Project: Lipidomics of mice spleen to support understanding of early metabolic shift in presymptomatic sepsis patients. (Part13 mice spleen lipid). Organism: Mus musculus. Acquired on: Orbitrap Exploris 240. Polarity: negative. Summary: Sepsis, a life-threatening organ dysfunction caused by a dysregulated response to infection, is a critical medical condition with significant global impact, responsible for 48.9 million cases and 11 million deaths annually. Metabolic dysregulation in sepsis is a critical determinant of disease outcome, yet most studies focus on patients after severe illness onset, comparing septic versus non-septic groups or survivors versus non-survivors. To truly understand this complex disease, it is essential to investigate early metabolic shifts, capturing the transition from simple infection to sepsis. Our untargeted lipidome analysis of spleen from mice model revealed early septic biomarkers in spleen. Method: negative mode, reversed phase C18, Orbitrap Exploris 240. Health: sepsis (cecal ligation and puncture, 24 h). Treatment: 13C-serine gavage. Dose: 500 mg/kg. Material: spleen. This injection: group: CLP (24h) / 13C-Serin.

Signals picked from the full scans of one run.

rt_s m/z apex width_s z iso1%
258 834.005 1.9e5 4 1 69
258 815.081 1.5e5 5 1 82
258 859.111 1.2e5 4 1 62
260 867.517 3.2e5 5 1 62
260 257.819 1.9e5 39 - -
261 798.127 2.2e5 8 - -
261 843.517 1.9e5 5 1 65
261 854.497 1.7e5 6 1 74
261 928.035 1.6e5 7 - -
261 878.142 1.3e5 3 - -
261 965.991 1.3e5 7 1 70
261 574.451 1.2e5 5 1 37
262 925.038 4.6e5 7 - -
262 789.144 3.6e5 7 1 59
262 819.517 3.5e5 5 1 61
262 849.111 1.4e5 5 1 80
262 939.091 1.3e5 7 - -
263 926.035 5.7e5 7 1 57
264 924.037 6.7e5 7 - -
264 905.978 4.9e5 6 1 62
264 903.980 3.4e5 7 1 85
264 938.089 1.7e5 7 - -
264 879.115 1.5e5 5 1 54
264 930.059 1.5e5 7 1 66
264 934.066 1.4e5 6 - -
264 940.090 1.4e5 8 1 77
264 803.105 5.7e5 6 1 81
264 869.009 1.2e5 7 1 66
264 828.094 1.2e5 9 - -
265 860.065 4.8e5 9 1 83
265 800.142 2.7e5 7 - -
265 779.115 1.1e5 7 - -
265 781.113 1.1e5 7 1 60
265 850.037 8.6e5 8 1 67
265 875.142 6.2e5 9 1 81
265 797.126 4.4e5 8 - -
265 824.145 2.0e5 9 1 65
265 886.013 1.9e5 5 1 78
265 203.074 1.4e5 5 - -
265 717.105 1.2e5 9 - -
266 203.087 4.5e5 5 - -
266 722.050 2.4e5 5 1 71
266 837.490 2.0e5 5 1 53
266 834.033 1.8e5 5 1 62
266 718.995 1.7e5 5 - -
266 738.012 1.5e5 5 - -
266 735.013 1.2e5 4 - -
266 899.459 1.1e5 5 - -
267 788.074 7.2e5 5 1 54
267 824.004 5.4e5 5 1 62
267 639.127 5.1e5 4 1 53
267 813.975 4.4e5 5 1 68
267 593.122 4.3e5 5 - -
267 780.045 4.1e5 5 1 54
267 1188.252 3.1e5 3 1 102
267 594.122 2.7e5 5 1 57
267 817.970 2.4e5 5 1 45
267 1099.201 2.4e5 3 1 70
267 1097.202 2.1e5 3 1 97
267 805.074 2.1e5 5 - -
267 683.135 2.0e5 5 1 65
267 720.992 1.9e5 5 1 59
267 719.996 1.5e5 3 - -
267 737.012 1.3e5 5 - -
267 736.012 1.3e5 5 - -
267 784.050 8.0e5 5 1 64
267 769.148 3.4e5 5 1 53
267 1187.250 2.5e5 3 - -
267 799.102 1.9e5 3 1 77
267 771.108 1.9e5 5 1 55
267 806.078 1.8e5 3 1 77
267 772.026 1.8e5 5 - -
267 729.025 1.7e5 5 1 62
267 739.010 1.7e5 5 1 52
267 748.023 1.3e5 5 - -
268 714.054 3.1e5 4 1 48
268 786.998 3.1e5 5 1 43
268 761.997 3.1e5 6 1 58
268 704.026 2.9e5 4 1 54
268 798.099 2.2e5 4 - -
268 778.049 2.0e5 5 - -
268 953.122 1.9e5 5 1 76
268 779.047 1.8e5 5 - -
268 746.025 1.4e5 5 - -
268 708.021 1.3e5 4 - -
268 801.049 1.2e5 6 1 55
268 778.967 1.2e5 5 1 45
269 695.130 4.1e5 5 1 66
269 618.477 1.8e5 5 1 32
271 346.177 2.7e5 5 1 20
275 843.518 2.5e5 5 1 54
275 789.144 1.1e5 5 1 79
275 819.518 1.5e5 5 1 53
277 830.497 1.5e5 6 1 53
277 744.047 1.3e5 8 1 60
277 725.121 1.3e5 8 1 65
278 848.058 2.7e5 7 1 78
278 829.134 2.4e5 7 1 71
278 669.120 1.3e5 7 1 60
279 858.087 2.4e5 7 1 69
